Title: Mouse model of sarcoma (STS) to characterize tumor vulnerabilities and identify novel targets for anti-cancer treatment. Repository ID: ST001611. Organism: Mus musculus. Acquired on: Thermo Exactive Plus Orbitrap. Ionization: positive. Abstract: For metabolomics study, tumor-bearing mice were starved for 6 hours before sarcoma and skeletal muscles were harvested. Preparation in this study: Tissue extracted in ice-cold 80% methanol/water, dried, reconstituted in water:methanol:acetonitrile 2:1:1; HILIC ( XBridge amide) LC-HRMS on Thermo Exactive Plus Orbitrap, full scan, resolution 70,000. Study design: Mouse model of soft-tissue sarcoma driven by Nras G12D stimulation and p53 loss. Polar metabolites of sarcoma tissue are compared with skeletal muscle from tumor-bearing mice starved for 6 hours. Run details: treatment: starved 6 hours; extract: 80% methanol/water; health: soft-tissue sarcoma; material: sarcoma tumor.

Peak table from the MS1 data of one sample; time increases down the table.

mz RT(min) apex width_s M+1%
112.896 3.92 6.7e4 12 -
351.100 3.92 6.3e4 25 -
237.137 3.92 6.1e4 28 -
185.115 3.92 5.4e4 31 -
156.042 3.92 4.9e4 59 -
200.184 3.92 4.6e4 112 -
435.168 3.92 4.5e4 32 -
285.204 3.92 4.1e4 8 -
437.303 3.92 3.8e4 5 -
301.178 3.92 3.2e4 46 -
175.002 3.92 3.1e4 12 -
163.133 3.92 2.9e4 46 -
202.970 3.92 2.7e4 46 -
97.028 3.92 2.5e4 15 -
335.126 3.92 2.4e4 38 -
317.115 3.92 2.3e4 25 -
215.126 3.92 2.2e4 38 -
273.168 3.92 2.1e4 55 -
421.329 3.92 2.1e4 18 -
111.092 3.94 4.7e5 5 -
273.085 3.94 7.9e4 13 -
182.104 3.94 2.2e4 14 -
819.572 3.96 8.8e4 31 -
119.035 3.96 6.1e4 15 -
110.035 3.96 3.9e4 17 -
206.048 3.96 2.7e4 23 -
117.066 3.96 2.6e4 22 -
166.098 3.96 2.1e4 63 -
138.043 3.98 3.4e5 14 -
288.290 3.98 7.5e4 10 -
540.029 3.98 4.6e4 27 -
184.065 3.98 3.8e4 24 -
419.775 3.98 2.9e4 8 -
89.841 3.98 2.8e4 18 -
703.511 3.98 2.5e4 13 -
540.698 3.98 2.4e4 32 -
78.174 4.00 2.0e5 13 -
137.053 4.00 5.2e4 9 -
78.173 4.00 4.7e4 13 -
137.028 4.00 3.3e4 9 -
144.102 4.00 2.5e4 13 -
137.065 4.00 2.5e4 10 -
92.509 4.00 2.3e4 17 -
469.343 4.00 2.2e4 9 -
137.051 4.02 1.3e5 15 -
405.524 4.02 3.3e4 22 -
235.175 4.02 3.2e4 9 -
94.065 4.02 2.4e4 29 -
84.061 4.05 3.3e5 24 -
250.105 4.05 1.8e5 12 13
404.306 4.05 6.4e4 8 30
274.274 4.05 6.0e4 18 -
138.055 4.05 3.7e4 26 -
893.610 4.05 2.5e4 13 -
113.035 4.07 3.1e5 18 5
123.055 4.07 2.7e5 9 -
768.554 4.07 2.6e5 32 -
78.174 4.07 2.1e5 12 -
114.061 4.07 1.5e5 19 -
869.614 4.07 1.3e5 18 38
84.172 4.07 1.1e5 31 -
78.286 4.07 7.5e4 22 -
114.060 4.07 7.2e4 15 -
274.202 4.07 2.8e4 17 -
87.174 4.07 2.8e4 8 -
84.284 4.07 2.3e4 12 -
282.279 4.09 2.7e5 12 19
89.730 4.09 2.2e5 19 -
89.728 4.09 5.5e4 19 -
298.274 4.09 5.2e4 10 -
882.603 4.09 2.3e4 15 -
740.524 4.11 7.5e4 32 74
725.559 4.11 5.0e4 24 56
245.077 4.11 4.5e4 18 -
457.277 4.11 4.3e4 22 -
731.595 4.11 4.3e4 22 -
794.511 4.11 3.9e4 29 -
437.165 4.11 3.0e4 41 -
391.304 4.11 2.7e4 10 -
317.049 4.11 2.6e4 6 -
114.070 4.13 1.7e5 23 -
286.274 4.13 5.7e4 12 -
150.977 4.13 4.4e4 8 -
280.264 4.13 3.0e4 10 -
114.079 4.13 2.9e4 12 -
114.026 4.13 2.4e4 17 -
268.264 4.15 3.4e4 9 -
186.077 4.15 2.4e4 26 -
115.063 4.17 3.7e5 12 4
895.629 4.17 1.2e5 22 38
769.557 4.17 1.2e5 31 -
312.196 4.17 1.0e5 8 24
226.082 4.17 8.9e4 19 -
718.537 4.17 7.3e4 28 48
258.109 4.17 5.2e4 22 -
164.057 4.17 4.8e4 22 -
94.065 4.17 2.2e4 56 -
86.071 4.17 2.2e4 18 -
729.591 4.20 2.8e5 27 49
136.048 4.20 1.9e5 21 -
